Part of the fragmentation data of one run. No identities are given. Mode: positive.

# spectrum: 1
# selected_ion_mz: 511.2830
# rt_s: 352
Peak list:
> '207.1171' '22'
> '234.0523' '100'
> '235.0579' '23'
> '236.0463' '6'
> '252.0645' '38'
> '253.0723' '6'
> '256.2518' '15'
> '283.2483' '6'
> '300.1942' '8'
> '311.2873' '5'
> '327.1290' '33'
> '328.1311' '5'
> '332.1869' '8'
> '511.2867' '10'
END

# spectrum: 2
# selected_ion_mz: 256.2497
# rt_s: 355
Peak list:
> '71.0544' '1'
> '83.0547' '2'
> '88.0452' '9'
> '93.0397' '1'
> '97.0711' '2'
> '100.0470' '2'
> '102.0622' '11'
> '109.0739' '1'
> '116.0815' '4'
> '144.1141' '2'
> '186.1658' '2'
> '200.1837' '2'
> '229.0441' '1'
> '256.2491' '100'
END

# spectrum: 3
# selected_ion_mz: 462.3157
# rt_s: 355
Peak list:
> '238.0570' '1'
> '299.0485' '1'
> '333.1558' '1'
> '350.1849' '14'
> '351.1876' '3'
> '352.1981' '3'
> '353.1963' '1'
> '462.3146' '100'
END

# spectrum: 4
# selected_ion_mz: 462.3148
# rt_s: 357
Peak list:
> '220.0390' '1'
> '238.0504' '1'
> '299.0498' '1'
> '333.1589' '1'
> '350.1854' '13'
> '351.1885' '2'
> '352.1987' '2'
> '462.3142' '100'
END

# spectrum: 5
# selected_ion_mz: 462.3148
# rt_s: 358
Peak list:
> '225.0257' '1'
> '333.1582' '1'
> '350.1845' '13'
> '351.1886' '3'
> '352.1970' '1'
> '462.3146' '100'
END

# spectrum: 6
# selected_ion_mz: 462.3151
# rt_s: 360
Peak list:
> '238.0533' '1'
> '333.1593' '1'
> '334.1606' '1'
> '350.1854' '14'
> '351.1874' '4'
> '352.2013' '2'
> '381.2912' '1'
> '459.3036' '1'
> '462.3141' '100'
END

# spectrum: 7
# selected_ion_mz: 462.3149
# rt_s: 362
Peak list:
> '225.0248' '1'
> '333.1606' '1'
> '350.1858' '12'
> '351.1893' '3'
> '352.1943' '1'
> '459.3098' '2'
> '459.3493' '1'
> '460.3027' '1'
> '462.3145' '100'
END

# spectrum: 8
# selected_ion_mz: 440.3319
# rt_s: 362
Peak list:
> '109.0383' '22'
> '137.0353' '11'
> '152.0476' '86'
> '153.0319' '18'
> '153.0492' '12'
> '154.0630' '20'
> '180.0450' '100'
> '181.0296' '24'
> '182.0620' '19'
> '229.1385' '9'
> '311.2820' '59'
> '325.2970' '8'
> '437.1904' '18'
> '438.1914' '26'
END

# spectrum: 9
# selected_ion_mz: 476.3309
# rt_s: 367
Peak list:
> '251.0348' '4'
> '350.1842' '5'
> '363.1609' '3'
> '364.2007' '8'
> '366.2097' '2'
> '476.3315' '100'
END

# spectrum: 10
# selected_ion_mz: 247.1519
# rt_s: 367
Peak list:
> '70.0323' '6'
> '107.0319' '5'
> '120.0551' '17'
> '121.0584' '4'
> '124.0610' '100'
> '125.0639' '7'
> '148.0632' '14'
> '154.0514' '21'
> '165.0948' '8'
> '166.0996' '5'
END

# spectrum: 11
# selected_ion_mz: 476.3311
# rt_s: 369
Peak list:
> '251.0292' '3'
> '350.1828' '4'
> '363.1609' '3'
> '364.2041' '7'
> '476.3304' '100'
END

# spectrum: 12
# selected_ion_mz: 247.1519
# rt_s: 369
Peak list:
> '83.0267' '5'
> '98.0306' '9'
> '103.0242' '6'
> '120.0541' '10'
> '124.0618' '100'
> '125.0454' '5'
> '125.0633' '12'
> '148.0644' '28'
> '154.0507' '17'
> '165.0952' '7'
END

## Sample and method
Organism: Micrococcus sp.
Instrument: impact HD
Setting: human skin isolate
Material: culture extract of skin isolate
Medium: TSB
Extract: SPE HLB, 100% MeOH elution
Project: Human Skin Microbiome Isolates
